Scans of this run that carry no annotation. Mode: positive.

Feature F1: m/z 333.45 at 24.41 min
128.9337 (0.092)
150.1748 (0.151)
181.0424 (0.096)
185.0238 (0.331)
220.2363 (0.130)
231.1435 (0.181)
233.2928 (0.130)
242.8811 (0.105)
269.1817 (0.306)
291.1631 (0.427)
315.2816 (1.000)
316.3118 (0.201)

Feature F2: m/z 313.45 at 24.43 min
167.0155 (0.092)
180.8730 (0.100)
208.0623 (0.170)
212.1085 (0.131)
222.1894 (0.345)
228.1244 (0.248)
237.8511 (0.353)
241.1540 (0.169)
248.3062 (0.103)
254.0509 (0.081)
262.0381 (0.102)
266.2522 (0.233)
269.2386 (0.300)
280.2059 (1.000)
285.3423 (0.119)
286.1594 (0.223)
294.1657 (0.730)
294.7757 (0.105)

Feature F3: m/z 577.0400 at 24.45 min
208.0074 (0.135)
385.0380 (0.253)
435.2682 (0.131)
472.3561 (0.212)
486.2234 (0.164)
502.2755 (0.475)
517.0991 (0.332)
529.7402 (0.188)
530.4141 (0.452)
531.9429 (0.135)
532.7891 (0.138)
544.3123 (1.000)
545.6273 (0.146)
546.5514 (0.143)
548.2878 (0.806)
558.0056 (0.506)
558.6090 (0.632)
559.5521 (0.231)

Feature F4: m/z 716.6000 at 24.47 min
308.2588 (0.283)
433.2869 (0.370)
641.3906 (0.280)
643.3408 (0.350)
646.9479 (0.351)
648.1210 (0.275)
655.4291 (0.382)
656.3752 (0.986)
657.3864 (1.000)
669.2502 (0.352)
671.3395 (0.459)
683.5850 (0.390)
687.1915 (0.752)
688.2764 (0.254)
697.0352 (0.625)
697.7494 (0.612)
698.4674 (0.411)
699.5654 (0.459)

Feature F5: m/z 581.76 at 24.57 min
261.1252 (0.349)
331.3595 (0.580)
456.2704 (0.576)
469.2564 (0.860)
491.4040 (0.389)
493.5429 (0.529)
506.0889 (0.446)
519.6066 (0.405)
521.7249 (0.404)
523.1716 (0.510)
535.2571 (0.473)
536.0590 (0.417)
537.0947 (0.566)
538.0052 (0.743)
550.8644 (0.334)
562.4628 (0.873)
563.2433 (1.000)
564.1783 (0.492)

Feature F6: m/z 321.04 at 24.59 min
149.1125 (0.332)
151.0422 (0.088)
181.1720 (0.159)
186.9203 (0.042)
190.8515 (0.122)
208.7869 (0.133)
224.7704 (0.025)
246.1084 (0.029)
251.1924 (0.223)
252.0491 (0.058)
257.2146 (0.190)
260.8048 (0.178)
278.1128 (0.128)
288.7864 (0.259)
303.2540 (1.000)
304.2772 (0.088)

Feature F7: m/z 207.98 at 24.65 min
73.0097 (0.128)
97.9360 (0.046)
112.0276 (0.037)
117.0030 (0.099)
123.0497 (0.043)
131.1391 (0.440)
135.1255 (0.079)
137.0370 (0.101)
140.0720 (0.078)
147.1205 (0.113)
149.1847 (0.104)
151.1346 (0.116)
161.1833 (0.064)
179.0918 (1.000)
180.1230 (0.154)
189.0254 (0.627)
190.1915 (0.227)
191.0418 (0.323)

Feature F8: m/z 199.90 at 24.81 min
68.9695 (0.029)
81.0518 (0.032)
96.9466 (0.024)
111.1472 (0.220)
115.0213 (0.024)
137.1263 (0.030)
139.0488 (0.026)
139.9977 (0.039)
140.8987 (1.000)
154.1009 (0.024)
155.0864 (0.036)
156.0948 (0.024)
163.1048 (0.095)
167.0635 (0.046)
168.0782 (0.045)
181.1314 (0.317)
182.0945 (0.053)
183.1508 (0.094)

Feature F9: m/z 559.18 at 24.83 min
261.0865 (0.029)
320.2220 (0.057)
333.1855 (0.028)
387.2678 (0.155)
438.1111 (0.028)
484.2129 (0.076)
486.4107 (0.059)
501.2531 (0.042)
512.4179 (0.069)
514.1667 (0.036)
530.1564 (0.463)
531.3014 (0.062)
532.2784 (0.072)
539.5825 (0.039)
540.4719 (0.044)
541.4938 (0.066)
542.4507 (0.034)
557.5085 (1.000)

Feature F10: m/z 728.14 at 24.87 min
308.2383 (0.136)
430.3741 (0.148)
545.5127 (0.151)
593.3885 (0.144)
603.5955 (0.213)
641.5029 (0.174)
653.2198 (0.294)
655.3712 (0.226)
667.3157 (0.609)
668.3990 (0.280)
669.5009 (0.607)
683.4869 (0.264)
699.2930 (1.000)
700.3395 (0.156)
708.6879 (0.296)
709.6794 (0.308)
710.8401 (0.147)
715.4274 (0.187)

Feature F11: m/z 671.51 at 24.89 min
305.2955 (0.071)
389.1795 (1.000)
544.8011 (0.074)
582.8173 (0.057)
584.8329 (0.058)
611.3510 (0.164)
612.6223 (0.079)
613.4611 (0.215)
625.3363 (0.106)
626.2955 (0.114)
628.8105 (0.065)
634.9818 (0.094)
640.4144 (0.065)
652.4003 (0.092)
653.0031 (0.109)
653.7927 (0.080)
655.3431 (0.071)
658.4899 (0.069)

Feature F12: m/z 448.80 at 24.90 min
141.1322 (0.187)
290.1571 (0.256)
299.2517 (0.258)
322.1503 (0.177)
328.9999 (0.209)
337.0830 (0.181)
389.2068 (0.773)
390.1722 (0.192)
391.0605 (0.257)
405.2395 (0.527)
406.2379 (0.196)
413.6673 (0.205)
418.7385 (0.196)
420.9526 (0.180)
430.1906 (0.658)
431.4279 (1.000)
432.2563 (0.568)
433.0753 (0.456)

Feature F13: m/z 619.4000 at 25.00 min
321.1637 (0.218)
336.2770 (0.225)
337.2757 (0.241)
544.3326 (0.321)
556.3555 (0.241)
558.6440 (0.315)
559.3513 (0.881)
560.2864 (0.407)
561.4370 (0.510)
572.4617 (0.357)
573.5037 (0.246)
574.4414 (0.371)
575.3456 (0.254)
588.3811 (0.280)
590.1244 (0.341)
592.1202 (0.381)
600.4701 (1.000)
601.6628 (0.753)

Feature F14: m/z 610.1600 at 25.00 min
463.4106 (0.141)
491.2967 (0.154)
505.2971 (0.135)
507.3293 (0.156)
519.2512 (0.240)
535.3293 (0.204)
537.3549 (0.172)
549.3167 (0.255)
550.2314 (0.218)
551.2343 (0.358)
563.3435 (0.410)
565.3121 (0.223)
577.4421 (0.394)
578.3564 (0.170)
581.1306 (0.269)
591.4077 (1.000)
592.3915 (0.234)
593.4067 (0.229)

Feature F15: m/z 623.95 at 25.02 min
261.2209 (0.239)
374.1243 (0.455)
386.2097 (0.515)
499.2386 (0.463)
533.2920 (0.266)
535.3395 (0.237)
563.3575 (0.413)
564.1840 (0.456)
565.3030 (0.295)
577.3158 (0.346)
578.1060 (0.412)
579.4215 (0.425)
591.2533 (0.433)
592.2955 (0.303)
596.4941 (0.295)
604.7314 (0.542)
605.4747 (1.000)
606.4586 (0.349)

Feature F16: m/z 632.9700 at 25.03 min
393.4744 (0.218)
509.1694 (0.262)
521.1770 (0.250)
548.9242 (0.286)
560.0534 (0.240)
564.9658 (0.365)
572.6531 (0.750)
573.3406 (0.704)
574.3176 (0.525)
575.4072 (0.257)
586.1557 (0.650)
587.0798 (0.335)
587.9354 (0.644)
589.1187 (0.367)
590.0137 (0.253)
613.9240 (0.623)
615.0303 (1.000)
616.0312 (0.601)

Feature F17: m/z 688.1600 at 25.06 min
321.0453 (0.338)
389.2798 (0.191)
405.2031 (0.836)
598.3523 (0.198)
627.3452 (0.931)
628.6763 (0.548)
629.4263 (1.000)
641.3790 (0.330)
642.2548 (0.279)
643.3911 (0.191)
655.2760 (0.325)
656.3643 (0.231)
659.3272 (0.352)
668.6744 (0.308)
669.3920 (0.490)
670.1987 (0.396)
670.9073 (0.285)
676.6630 (0.187)

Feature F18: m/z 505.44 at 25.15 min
305.1100 (0.381)
321.1965 (0.245)
391.2445 (0.232)
429.6914 (0.218)
442.4830 (0.212)
444.4313 (0.193)
445.5258 (0.338)
447.4930 (0.540)
458.3770 (0.343)
459.4971 (0.314)
460.4385 (0.199)
461.5125 (0.227)
473.2032 (0.207)
476.4005 (0.315)
477.4352 (0.289)
486.3977 (0.550)
487.5280 (1.000)
488.3804 (0.476)

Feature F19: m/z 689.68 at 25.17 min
505.4830 (0.293)
517.4766 (0.181)
584.5324 (0.216)
600.7047 (0.208)
616.2564 (0.178)
628.6005 (0.258)
629.2828 (0.911)
630.3745 (0.338)
631.5031 (0.175)
642.0930 (0.371)
644.3824 (0.193)
645.2632 (0.396)
656.4255 (0.376)
658.7531 (0.170)
660.3610 (0.278)
670.4146 (0.886)
671.4338 (1.000)
672.3624 (0.245)

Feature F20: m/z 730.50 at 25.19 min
447.4131 (0.197)
561.6423 (0.185)
587.2750 (0.229)
605.5607 (0.232)
617.7334 (0.189)
641.0168 (0.249)
660.9166 (0.226)
669.3510 (0.367)
670.4247 (0.649)
671.5284 (1.000)
672.4139 (0.269)
683.5283 (0.313)
685.5751 (0.187)
701.3574 (0.337)
711.5530 (0.750)
712.4358 (0.237)
713.1426 (0.193)
728.9635 (0.260)

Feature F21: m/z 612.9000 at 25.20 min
330.1024 (0.647)
523.1041 (0.231)
527.5389 (0.235)
541.0953 (0.295)
543.8873 (0.624)
545.0068 (0.499)
552.2524 (0.301)
553.2051 (0.878)
554.0560 (0.551)
555.1008 (0.324)
566.1578 (0.477)
567.1250 (0.547)
568.0507 (0.436)
569.1544 (0.316)
583.1302 (0.234)
594.1407 (0.852)
595.1229 (1.000)
596.0938 (0.346)

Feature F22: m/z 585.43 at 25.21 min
348.2581 (0.149)
393.9710 (0.173)
415.3706 (0.198)
461.4618 (0.163)
462.2798 (0.131)
525.3115 (0.148)
528.3984 (0.130)
539.6495 (0.196)
540.5290 (0.315)
553.4169 (0.212)
554.3633 (0.167)
555.2572 (0.182)
557.1880 (0.536)
558.2070 (1.000)
566.9578 (0.210)
567.6752 (0.269)
568.4814 (0.267)
578.5796 (0.178)

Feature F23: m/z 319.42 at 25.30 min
148.8866 (0.174)
166.2038 (0.373)
174.9492 (0.396)
193.7698 (0.486)
209.1010 (0.244)
218.1647 (0.218)
244.1917 (0.338)
257.1290 (0.162)
261.2508 (0.670)
272.2080 (0.296)
273.0688 (0.424)
274.0798 (0.500)
277.1341 (0.194)
289.1984 (0.158)
291.1607 (0.291)
293.3418 (0.145)
301.3767 (0.193)
302.1656 (1.000)

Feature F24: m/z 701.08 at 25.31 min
417.3445 (0.314)
419.3387 (0.710)
430.2915 (0.313)
451.4344 (0.821)
559.4297 (0.291)
611.4498 (0.314)
627.3613 (0.576)
640.5989 (0.402)
641.4187 (0.759)
642.3555 (0.306)
653.4826 (0.468)
655.4750 (0.645)
668.0934 (0.405)
669.3322 (1.000)
673.3875 (0.816)
681.4914 (0.346)
682.4113 (0.523)
683.3881 (0.581)

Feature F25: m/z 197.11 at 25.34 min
82.8896 (0.034)
94.9597 (0.107)
109.0750 (0.090)
114.0981 (0.046)
119.0295 (0.035)
121.1369 (0.051)
123.1010 (0.152)
129.0527 (0.073)
133.1366 (0.078)
139.1014 (0.043)
141.0788 (0.164)
151.1281 (0.190)
155.0880 (0.048)
168.0651 (0.067)
169.1773 (0.070)
171.0719 (0.112)
179.1645 (1.000)
180.0870 (0.104)

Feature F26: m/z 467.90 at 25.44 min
261.2222 (0.028)
310.2784 (0.044)
377.1986 (0.034)
389.3757 (0.035)
393.2014 (0.559)
394.2626 (0.094)
395.2479 (0.040)
407.2489 (0.027)
408.2440 (0.028)
409.3271 (0.042)
421.2257 (0.106)
422.2299 (0.034)
435.1280 (1.000)
436.2093 (0.202)
437.4534 (0.049)
439.1438 (0.027)
449.4515 (0.146)
450.5209 (0.084)

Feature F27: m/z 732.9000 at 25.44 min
449.3524 (0.548)
590.9285 (0.252)
660.3772 (0.462)
671.6096 (0.342)
673.3905 (0.761)
684.9557 (0.267)
685.8822 (0.265)
687.9884 (0.390)
688.6191 (0.257)
689.4561 (0.301)
699.5637 (0.569)
701.6358 (0.365)
702.4340 (0.247)
703.4814 (0.493)
705.1547 (0.482)
713.5741 (0.887)
714.6471 (1.000)
715.5488 (0.649)

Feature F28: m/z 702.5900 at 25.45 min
419.2222 (0.799)
430.2757 (0.206)
451.1717 (1.000)
576.1620 (0.237)
597.3562 (0.172)
627.3347 (0.556)
629.2759 (0.312)
643.4360 (0.182)
655.3323 (0.604)
656.4419 (0.152)
657.5017 (0.169)
669.3342 (0.899)
670.5149 (0.187)
671.3942 (0.180)
673.2593 (0.960)
674.3246 (0.420)
683.4917 (0.624)
684.4957 (0.260)

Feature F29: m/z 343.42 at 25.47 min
147.9035 (0.089)
175.9271 (0.041)
180.0908 (0.038)
229.1449 (0.057)
238.2536 (0.038)
254.1615 (0.073)
268.2392 (0.069)
270.2227 (0.072)
282.1252 (0.055)
296.0748 (0.063)
298.1004 (0.103)
299.9413 (0.039)
310.0196 (1.000)
311.0560 (0.130)
312.1776 (0.091)
324.1837 (0.142)
325.2117 (0.159)
326.0742 (0.111)

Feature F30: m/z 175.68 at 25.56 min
87.0110 (0.091)
105.0964 (0.023)
115.0631 (0.022)
119.0668 (0.068)
129.0798 (1.000)
130.0649 (0.037)
131.1390 (0.120)
133.1180 (0.112)
143.0370 (0.081)
147.0956 (0.056)
148.0065 (0.022)
157.1006 (0.136)
158.0611 (0.195)
159.0699 (0.169)

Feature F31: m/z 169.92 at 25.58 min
88.0057 (0.047)
94.9893 (0.131)
99.0189 (0.025)
109.1246 (0.056)
123.0637 (0.152)
124.0583 (0.030)
133.0383 (0.105)
141.0238 (0.046)
142.1197 (0.023)
151.0435 (1.000)
152.0470 (0.115)
153.0187 (0.043)

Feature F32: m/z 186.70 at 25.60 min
66.9369 (0.044)
82.0216 (0.156)
87.9768 (0.026)
104.0833 (0.045)
111.1061 (0.034)
111.9811 (0.078)
115.9568 (0.085)
129.0335 (0.052)
131.1281 (0.059)
142.0320 (0.037)
156.1921 (0.141)
168.0544 (1.000)
169.1862 (0.351)
171.1765 (0.020)

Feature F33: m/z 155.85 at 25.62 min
57.9148 (0.034)
73.0224 (0.050)
80.9263 (0.020)
98.9591 (0.172)
111.9802 (0.113)
127.0246 (1.000)
136.9569 (0.116)
138.0951 (0.101)

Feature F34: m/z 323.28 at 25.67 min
134.9432 (0.050)
164.9890 (0.177)
189.1247 (0.076)
197.0694 (0.079)
223.0512 (0.058)
227.0662 (0.158)
235.2352 (0.159)
244.9642 (0.037)
249.1056 (0.109)
262.1121 (0.136)
263.1913 (0.167)
269.1980 (0.085)
272.9299 (0.064)
276.1918 (0.042)
277.1048 (0.076)
304.1121 (0.247)
305.2345 (1.000)
309.0599 (0.114)

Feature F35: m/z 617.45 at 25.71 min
335.2603 (1.000)
336.1686 (0.290)
346.0866 (0.290)
357.9658 (0.253)
529.4800 (0.266)
533.0718 (0.307)
548.7798 (0.271)
557.2968 (0.629)
558.4767 (0.251)
559.2021 (0.490)
570.8196 (0.351)
572.1173 (0.779)
573.2937 (0.313)
585.3198 (0.360)
590.3015 (0.324)
598.5674 (0.670)
599.6659 (0.940)
600.9873 (0.380)

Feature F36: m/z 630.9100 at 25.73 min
476.1651 (0.319)
506.2643 (0.337)
519.1290 (0.294)
521.6420 (0.268)
536.1591 (0.248)
542.5593 (0.236)
546.0361 (0.338)
547.9049 (0.445)
549.1013 (0.328)
566.3292 (0.390)
571.1860 (0.853)
572.3636 (0.356)
583.4138 (0.357)
584.2395 (1.000)
585.1494 (0.364)
587.4036 (0.626)
599.2300 (0.244)
612.0703 (0.227)

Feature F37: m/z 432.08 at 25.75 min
157.0778 (0.173)
182.9940 (0.227)
231.2172 (0.205)
233.9735 (0.412)
239.0243 (0.264)
259.2340 (0.180)
266.2269 (0.380)
279.1655 (0.248)
285.3481 (0.414)
322.9671 (0.284)
343.0642 (1.000)
344.1956 (0.631)
385.1750 (0.253)
395.6542 (0.270)
397.1538 (0.596)
404.6530 (0.199)
414.3152 (0.776)
415.2486 (0.899)

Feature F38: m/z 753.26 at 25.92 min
569.5579 (0.290)
627.3079 (0.173)
629.4949 (0.176)
663.7926 (0.198)
667.0866 (0.335)
693.3728 (1.000)
694.5164 (0.648)
695.9073 (0.230)
706.9691 (0.215)
707.9512 (0.389)
708.9746 (0.244)
710.0647 (0.344)
722.5685 (0.394)
723.6879 (0.229)
725.3207 (0.253)
734.4022 (0.486)
735.3120 (0.456)
736.4261 (0.213)

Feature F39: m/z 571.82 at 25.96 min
289.2593 (0.157)
389.2962 (1.000)
430.1937 (0.111)
436.8584 (0.068)
481.7106 (0.062)
500.4033 (0.073)
510.3914 (0.073)
524.5687 (0.062)
527.5538 (0.068)
528.4068 (0.070)
539.2686 (0.157)
542.6560 (0.103)
543.3317 (0.203)
544.3914 (0.168)
552.3711 (0.089)
553.4048 (0.152)
554.4387 (0.073)
561.4689 (0.090)

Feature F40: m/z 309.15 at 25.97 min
136.9910 (0.551)
138.0409 (0.030)
147.9531 (0.034)
183.1498 (0.113)
190.1906 (0.031)
193.1224 (0.021)
195.1467 (0.128)
221.0537 (0.035)
234.1654 (0.056)
236.1536 (0.204)
251.0620 (0.037)
255.0314 (0.024)
262.2327 (0.986)
263.2730 (0.083)
280.2748 (1.000)
281.1859 (0.033)
290.1437 (0.094)
291.2413 (0.070)

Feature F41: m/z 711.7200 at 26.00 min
429.4129 (0.833)
585.1591 (0.476)
638.1276 (0.434)
639.2496 (0.618)
650.9555 (0.636)
651.6376 (0.416)
652.2524 (0.693)
653.4374 (0.491)
664.2854 (0.389)
666.1899 (0.427)
668.4114 (0.438)
679.4230 (0.953)
680.4779 (0.608)
682.3952 (0.989)
684.1556 (0.384)
692.4142 (1.000)
693.3220 (0.520)
694.0570 (0.696)

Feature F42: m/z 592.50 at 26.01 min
342.2893 (0.605)
435.1160 (0.340)
445.1218 (0.359)
467.2212 (0.291)
487.1630 (0.305)
518.2084 (0.418)
519.2791 (0.425)
531.4236 (0.430)
532.3096 (0.585)
533.3077 (1.000)
545.6553 (0.724)
546.4393 (0.756)
547.4618 (0.397)
559.4213 (0.380)
560.3886 (0.426)
573.4040 (0.744)
574.2706 (0.913)
575.4061 (0.310)

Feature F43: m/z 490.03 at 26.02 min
305.2376 (0.522)
306.0834 (0.419)
307.1815 (1.000)
376.9821 (0.152)
422.0612 (0.161)
429.2902 (0.288)
430.3359 (0.205)
431.3073 (0.508)
432.1630 (0.169)
443.1290 (0.306)
444.1998 (0.211)
445.2538 (0.377)
446.2207 (0.186)
457.4686 (0.242)
461.1862 (0.188)
462.2830 (0.161)
471.2356 (0.729)
472.2209 (0.455)

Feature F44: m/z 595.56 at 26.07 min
281.1207 (0.157)
306.0806 (0.113)
355.1160 (0.650)
356.0553 (0.315)
357.2935 (1.000)
412.9573 (0.042)
424.2148 (0.137)
431.0871 (0.119)
471.4460 (0.333)
504.3864 (0.084)
506.2505 (0.538)
534.3345 (0.210)
550.4766 (0.049)
567.0916 (0.039)
578.6755 (0.230)

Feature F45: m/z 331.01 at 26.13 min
108.0413 (0.021)
147.9807 (0.458)
149.0786 (0.026)
204.8953 (0.166)
206.0521 (1.000)
207.1581 (0.023)
261.2516 (0.063)
272.0655 (0.037)
272.7401 (0.195)
281.2391 (0.020)
303.1700 (0.024)
313.1182 (0.051)

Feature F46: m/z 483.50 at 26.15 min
277.2170 (0.408)
282.3067 (0.390)
340.1562 (0.854)
341.0574 (0.398)
347.8124 (0.348)
395.4497 (0.386)
408.3651 (0.436)
424.5154 (0.391)
438.4325 (0.763)
442.3026 (0.356)
447.2607 (0.450)
450.3674 (0.959)
451.2661 (0.724)
454.2787 (0.777)
455.2995 (0.770)
464.7656 (1.000)
466.3748 (0.640)
481.3173 (0.449)

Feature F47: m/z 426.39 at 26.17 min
334.0428 (0.050)
348.2118 (0.028)
362.0310 (0.248)
363.0692 (0.040)
376.0753 (0.118)
377.1787 (0.031)
378.1459 (0.148)
379.3533 (0.042)
380.2025 (0.136)
381.2691 (0.025)
408.1217 (1.000)
409.0816 (0.184)

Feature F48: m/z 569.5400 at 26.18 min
331.2334 (0.213)
412.1908 (0.179)
497.2952 (0.210)
498.4627 (0.201)
510.3146 (0.250)
522.2610 (0.188)
523.2919 (0.191)
524.3995 (0.216)
525.4783 (0.275)
526.3964 (0.220)
537.3958 (0.209)
538.5652 (0.205)
539.6244 (0.221)
541.3037 (0.517)
542.2061 (1.000)
550.3550 (0.462)
551.4694 (0.603)
552.5181 (0.480)

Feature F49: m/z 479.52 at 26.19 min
214.1417 (0.124)
305.2015 (0.228)
306.1970 (0.159)
352.9740 (0.137)
358.2298 (0.132)
373.3669 (0.208)
374.2393 (0.498)
379.1727 (0.175)
388.1549 (0.181)
403.4834 (0.172)
404.2587 (0.559)
406.3416 (0.343)
418.7066 (0.150)
421.4032 (0.226)
434.3947 (0.175)
447.4764 (0.199)
449.1695 (0.136)
450.3129 (1.000)

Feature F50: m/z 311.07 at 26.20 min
137.0129 (0.293)
163.1886 (0.244)
183.0870 (0.227)
196.0392 (0.227)
222.1263 (0.414)
238.1195 (0.577)
264.2146 (0.696)
265.1998 (0.241)
266.0977 (0.542)
268.1544 (0.514)
278.2193 (0.260)
279.9612 (0.434)
282.1300 (0.771)
284.3154 (0.307)
292.3231 (0.520)
293.1178 (0.434)
294.1212 (1.000)
295.1206 (0.389)

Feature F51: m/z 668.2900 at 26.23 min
370.2253 (0.074)
385.2756 (0.147)
419.2838 (0.067)
544.2307 (0.245)
565.1656 (0.175)
569.5630 (0.066)
579.4855 (0.065)
595.3391 (0.297)
597.2368 (0.112)
608.4279 (0.055)
613.1337 (0.062)
623.3080 (0.062)
635.5114 (0.096)
639.2422 (0.143)
641.2517 (1.000)
642.3286 (0.116)
649.4159 (0.135)
650.3164 (0.107)

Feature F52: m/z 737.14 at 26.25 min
563.5204 (0.427)
569.4083 (0.725)
589.4391 (0.572)
613.3456 (0.552)
639.9087 (0.637)
649.2628 (0.675)
677.5079 (0.864)
679.5452 (0.678)
690.3937 (0.442)
703.8807 (0.662)
704.7898 (0.802)
709.9843 (0.545)
717.8003 (0.789)
718.4081 (1.000)
719.5045 (0.655)
724.4918 (0.434)
725.1140 (0.567)
731.3458 (0.465)

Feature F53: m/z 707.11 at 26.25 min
217.1969 (0.061)
261.1252 (0.381)
342.1658 (0.975)
343.1803 (0.170)
386.1782 (0.341)
387.3336 (0.080)
455.1715 (0.189)
467.2203 (0.454)
468.3296 (0.106)
580.2440 (1.000)
581.2393 (0.265)
646.3852 (0.083)
647.5106 (0.086)
659.2628 (0.161)
660.3238 (0.068)
675.5011 (0.088)
687.5775 (0.111)
688.6370 (0.091)

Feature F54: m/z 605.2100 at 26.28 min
385.0692 (0.096)
432.2146 (0.136)
437.3685 (0.188)
479.2963 (0.161)
484.3235 (0.189)
485.1491 (0.096)
499.2918 (0.166)
500.2674 (0.495)
529.2128 (0.161)
530.2562 (0.684)
531.3149 (0.149)
532.3658 (0.144)
545.4069 (0.133)
572.2966 (0.159)
576.2859 (1.000)
577.3199 (0.096)
586.4930 (0.120)
587.4396 (0.133)

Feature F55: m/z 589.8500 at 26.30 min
305.2271 (1.000)
306.1592 (0.926)
307.2078 (0.975)
331.2224 (0.030)
369.6659 (0.034)
488.3318 (0.049)
530.6296 (0.030)
531.2929 (0.083)
531.9502 (0.032)
543.2505 (0.036)
544.8961 (0.026)
545.5240 (0.042)
547.3130 (0.026)
556.6141 (0.058)
557.5717 (0.031)
558.4653 (0.038)
570.6140 (0.045)
571.2681 (0.034)

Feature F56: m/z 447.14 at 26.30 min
163.9353 (0.261)
289.2626 (0.023)
305.2585 (1.000)
306.2408 (0.078)
356.2195 (0.029)
397.0996 (0.168)
398.1289 (0.030)
411.1505 (0.172)
411.9789 (0.052)
414.1890 (0.032)
418.4941 (0.075)
430.4911 (0.022)

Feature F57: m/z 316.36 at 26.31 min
95.0638 (0.155)
134.9801 (0.158)
173.1523 (0.298)
187.1332 (0.595)
189.2010 (0.253)
201.1135 (0.350)
213.1948 (0.193)
225.0429 (0.376)
241.2943 (0.366)
243.2299 (0.237)
255.2813 (1.000)
257.2863 (0.174)
259.1580 (0.268)
272.7042 (0.367)
283.0479 (0.176)
285.9783 (0.338)
299.2722 (0.163)
302.2028 (0.177)

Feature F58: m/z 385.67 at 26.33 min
165.8894 (0.020)
216.9923 (0.055)
273.0488 (0.020)
275.2379 (0.029)
293.0997 (0.025)
321.1211 (0.462)
322.1995 (0.105)
326.0445 (0.023)
339.1036 (0.051)
349.0479 (1.000)
350.0005 (0.112)
356.1128 (0.022)
357.4423 (0.020)
367.1346 (0.188)
368.0793 (0.024)

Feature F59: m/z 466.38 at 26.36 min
261.1938 (0.793)
338.3607 (0.348)
347.2968 (0.332)
381.2689 (0.328)
393.1010 (0.468)
397.3047 (0.287)
406.0641 (0.462)
406.9116 (0.661)
408.2750 (0.353)
409.2693 (0.836)
419.1313 (0.272)
422.1845 (0.398)
433.3655 (0.772)
435.3404 (1.000)
437.1921 (0.350)
439.0699 (0.333)
448.4553 (0.558)
449.5156 (0.333)

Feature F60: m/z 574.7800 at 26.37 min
405.2807 (0.358)
417.4227 (0.409)
433.1381 (0.409)
433.8210 (0.336)
498.3079 (1.000)
499.4702 (0.519)
502.3650 (0.669)
506.3962 (0.454)
513.4415 (0.349)
515.7534 (0.961)
516.6008 (0.774)
528.3526 (0.516)
529.4976 (0.385)
542.5219 (0.755)
545.2314 (0.485)
546.3120 (0.347)
555.5656 (0.549)
556.2569 (0.396)

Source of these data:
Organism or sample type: Mus musculus
Mass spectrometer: LTQ FT
This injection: material: spinal cord tissue section
Title: mouse embryo tissue section nanoDESI data dependent collection
